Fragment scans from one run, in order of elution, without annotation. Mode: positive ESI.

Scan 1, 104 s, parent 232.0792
(162.8849 2) (190.0302 4) (214.0864 14) (214.1047 6) (215.0649 3) (217.0918 5) (232.0786 100)

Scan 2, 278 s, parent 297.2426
(55.0548 16) (57.0704 18) (67.0546 62) (69.0702 42) (71.0858 13) (79.0544 20) (81.0700 94) (83.0856 20) (85.1013 58) (91.0542 16) (93.0699 41) (95.0855 95) (97.0648 13) (97.1012 27) (99.0805 15) (105.0699 35) (107.0855 32) (109.1012 48) (113.0961 72) (120.0808 83) (121.1012 50) (123.1167 26) (131.0855 13) (133.1012 38) (135.1168 25) (137.1324 14) (139.1117 23) (147.1169 19) (149.1325 33) (151.1120 14) (166.0863 49) (167.1430 15) (243.2110 19) (251.2567 40) (261.2213 44) (279.2321 100)

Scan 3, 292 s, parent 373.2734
(67.0546 6) (79.0544 5) (81.0701 20) (83.0857 9) (93.0700 11) (95.0856 21) (105.0699 11) (107.0855 18) (109.1013 21) (119.0857 12) (121.1012 19) (123.1168 7) (133.1013 15) (135.1168 21) (145.1013 9) (147.1169 24) (149.1326 21) (155.0703 15) (159.1169 11) (161.1326 23) (163.1483 11) (173.1327 7) (175.1482 16) (187.1481 7) (189.1639 8) (199.1483 6) (201.1639 12) (203.1795 5) (215.1794 16) (223.1318 4) (229.1947 6) (263.1637 9) (291.1950 8) (337.2523 6) (355.2637 17) (373.2771 100)

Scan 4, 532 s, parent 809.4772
(62.9821 9) (103.0131 9) (265.1414 22) (279.1563 12) (281.9428 2) (301.1385 100) (383.2177 6) (401.2274 22) (403.2473 3) (413.2249 4) (431.2396 33) (513.3240 4) (531.3269 17)

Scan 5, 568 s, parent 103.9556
(58.0656 24) (62.9295 100) (76.0518 5)

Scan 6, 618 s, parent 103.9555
(58.0655 4) (58.4121 3) (62.9295 100) (72.5384 3) (84.3865 3)

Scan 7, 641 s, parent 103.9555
(54.5583 5) (62.7820 6) (62.9295 100) (65.7934 5) (67.2765 6)

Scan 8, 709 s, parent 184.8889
(184.1123 9) (184.8888 100) (185.1096 11) (185.1125 11) (185.1650 4)

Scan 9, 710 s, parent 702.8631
(90.9767 47) (158.9641 46) (210.2377 2) (226.9514 100) (294.9378 4) (353.9080 2) (362.9247 12) (430.9149 2)

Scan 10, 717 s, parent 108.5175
(51.9405 3) (67.0546 2) (67.9352 100) (68.9430 5) (70.9420 3) (77.0013 6) (85.0069 28) (85.9455 5) (86.0064 58) (88.9524 3) (94.0121 3) (95.0116 7) (103.9559 3)

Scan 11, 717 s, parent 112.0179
(70.9421 85) (71.9405 6) (79.9966 3) (88.0043 11) (88.9524 48) (89.0020 100) (97.0095 5) (98.0072 49) (106.9629 11)

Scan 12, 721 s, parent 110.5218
(72.9373 7) (77.9989 15) (87.0041 100) (88.0042 14) (90.9476 5) (96.0092 5) (97.0095 6)

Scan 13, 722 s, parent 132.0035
(62.9295 50) (72.9374 100) (73.0287 6) (78.9975 2) (80.9928 3) (88.0043 38) (89.0020 13) (90.9033 49) (90.9477 51) (97.0090 22) (98.0073 9) (99.0033 48) (100.0243 3) (103.9556 4) (104.0085 3) (108.9138 4) (108.9583 12) (113.9637 59) (115.9640 7) (117.9597 2) (121.9662 41) (122.0192 99) (126.9245 4)

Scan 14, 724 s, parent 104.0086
(58.0656 7) (60.9869 6) (62.9295 29) (78.9972 15) (97.0076 100) (99.0032 7)

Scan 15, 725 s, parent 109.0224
(51.9405 2) (67.9352 100) (68.9354 2) (68.9430 5) (72.9374 7) (77.0012 3) (77.9989 3) (85.9455 5) (86.0064 22) (87.0041 26) (90.9477 5) (95.0116 3) (96.0093 3) (103.9560 3)

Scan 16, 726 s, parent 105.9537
(60.9868 6) (64.9276 85) (78.9972 17) (97.0076 100) (99.0034 6)

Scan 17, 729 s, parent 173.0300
(90.9033 8) (99.0034 13) (122.0192 56) (128.1430 2) (131.9301 4) (131.9741 4) (132.0036 11) (140.0304 2) (149.9406 25) (150.0142 100) (173.0296 2)

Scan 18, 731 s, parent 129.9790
(70.9421 9) (71.9295 2) (72.9373 2) (77.9989 11) (78.9972 3) (86.0065 4) (87.0041 100) (88.9526 18) (89.9399 2) (96.0094 12) (97.0076 27) (106.9632 4) (107.9504 4) (111.9683 8) (113.9637 30) (118.9675 3) (120.0235 6) (125.9611 5) (129.9793 4)

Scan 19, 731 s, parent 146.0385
(55.9348 9) (56.9154 3) (59.9306 4) (62.9295 8) (64.9276 12) (72.9375 5) (78.9976 4) (85.8839 4) (90.9475 8) (97.0074 20) (102.9897 7) (104.0089 6) (104.9078 5) (105.9537 5) (118.0653 9) (118.9676 20) (121.9662 26) (122.0193 100) (122.9619 5) (122.9709 22) (123.0229 91) (123.9645 51) (124.0149 36)

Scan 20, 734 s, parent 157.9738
(78.9971 9) (97.0076 44) (106.9919 44) (111.9683 2) (125.0025 100) (129.9788 3) (148.0182 3)

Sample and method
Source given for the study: environmental samples
Instrument: Q Exactive
Method: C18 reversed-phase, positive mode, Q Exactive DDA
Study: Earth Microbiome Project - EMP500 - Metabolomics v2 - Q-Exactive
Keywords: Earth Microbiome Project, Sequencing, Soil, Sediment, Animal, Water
